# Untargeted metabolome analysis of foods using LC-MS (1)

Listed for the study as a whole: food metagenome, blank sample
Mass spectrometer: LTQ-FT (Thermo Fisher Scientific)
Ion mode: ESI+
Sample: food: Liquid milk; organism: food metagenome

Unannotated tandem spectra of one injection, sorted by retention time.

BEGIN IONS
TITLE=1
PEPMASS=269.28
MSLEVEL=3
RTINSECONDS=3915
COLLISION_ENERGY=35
212.1280 26
213.0687 100
253.1650 9
END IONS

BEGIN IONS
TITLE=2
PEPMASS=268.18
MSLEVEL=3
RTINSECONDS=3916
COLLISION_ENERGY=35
212.0688 100
213.1852 7
252.0947 3
END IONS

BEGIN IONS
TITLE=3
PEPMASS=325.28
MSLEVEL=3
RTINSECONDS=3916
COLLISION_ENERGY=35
95.0600 8
96.8966 6
108.8612 7
111.1579 11
122.6551 5
129.0857 4
131.1126 5
136.9860 5
139.0222 4
145.1406 8
154.6891 4
171.0443 5
173.1754 4
194.8577 9
197.2356 7
209.2659 12
214.9665 4
225.2164 5
231.2316 3
237.1728 12
242.3883 3
247.2064 62
249.2422 16
255.2914 14
279.1030 5
289.2410 6
297.1049 4
307.1649 100
316.2340 11
END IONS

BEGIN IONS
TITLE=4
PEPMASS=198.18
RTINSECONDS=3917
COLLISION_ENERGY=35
66.9712 4
69.0171 19
70.9264 8
72.0781 6
79.0598 10
80.9640 19
83.0413 93
84.9995 7
86.0540 7
88.1150 6
92.9514 19
94.9920 44
97.0314 100
99.9718 23
106.8907 44
110.9678 29
112.0142 3
120.9786 42
122.9079 18
124.1502 9
125.0555 10
128.0647 49
135.0073 10
138.0590 4
139.1160 5
142.1456 13
155.9642 17
163.0488 31
177.0911 6
180.0768 21
181.0810 13
189.0131 3
END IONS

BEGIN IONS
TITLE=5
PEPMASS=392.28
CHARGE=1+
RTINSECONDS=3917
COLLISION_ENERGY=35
137.1613 38
146.9776 38
149.8956 62
151.1842 19
166.9365 69
172.2213 18
181.1731 74
197.1927 28
260.1678 44
280.0423 41
291.3270 26
301.1381 33
311.0608 45
313.0952 38
330.2670 46
361.3094 21
375.1974 21
382.4060 100
END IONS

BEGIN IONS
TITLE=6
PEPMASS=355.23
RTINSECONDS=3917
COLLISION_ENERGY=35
156.9881 3
203.0542 5
309.3011 7
313.2346 4
313.8826 5
337.2772 100
END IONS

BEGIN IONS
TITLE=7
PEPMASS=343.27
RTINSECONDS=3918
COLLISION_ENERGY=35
307.1519 3
325.2449 100
END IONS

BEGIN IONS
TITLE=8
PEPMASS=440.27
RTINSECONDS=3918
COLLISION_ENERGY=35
137.0107 9
174.8833 4
189.1964 3
193.0493 6
198.8351 3
203.2372 6
205.0146 6
223.0841 8
231.0493 3
263.3306 5
274.2040 8
280.1298 4
295.0999 48
325.0645 7
344.3663 7
351.3853 9
353.1148 28
363.2610 3
373.4156 6
385.1931 8
391.0619 4
396.2508 5
404.3364 5
405.2592 14
411.5033 9
419.3186 6
422.0585 100
423.0194 32
427.3989 20
END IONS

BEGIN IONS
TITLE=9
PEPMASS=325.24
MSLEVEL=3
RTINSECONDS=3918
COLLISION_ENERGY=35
105.0945 10
131.0989 9
151.1523 5
165.0476 4
172.8829 4
176.9581 6
184.1549 10
185.1119 6
195.0975 6
199.3755 7
224.9383 9
227.3494 5
229.1566 7
237.3921 30
247.0563 7
269.2348 15
307.4022 100
END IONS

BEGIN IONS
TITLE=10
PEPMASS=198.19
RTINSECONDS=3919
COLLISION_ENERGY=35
78.9186 11
92.8820 26
96.9666 48
99.9767 17
108.9811 15
110.1256 14
113.9740 68
124.9872 59
135.1191 11
139.0523 10
142.1647 63
156.1581 40
163.1387 18
180.1543 100
END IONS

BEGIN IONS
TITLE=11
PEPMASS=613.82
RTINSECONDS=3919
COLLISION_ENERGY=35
233.2808 12
277.1640 23
376.8792 18
576.3585 27
595.4511 100
596.3834 23
END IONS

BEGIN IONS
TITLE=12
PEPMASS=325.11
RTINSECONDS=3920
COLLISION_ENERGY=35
268.1550 100
269.2362 83
289.0822 14
307.2289 23
END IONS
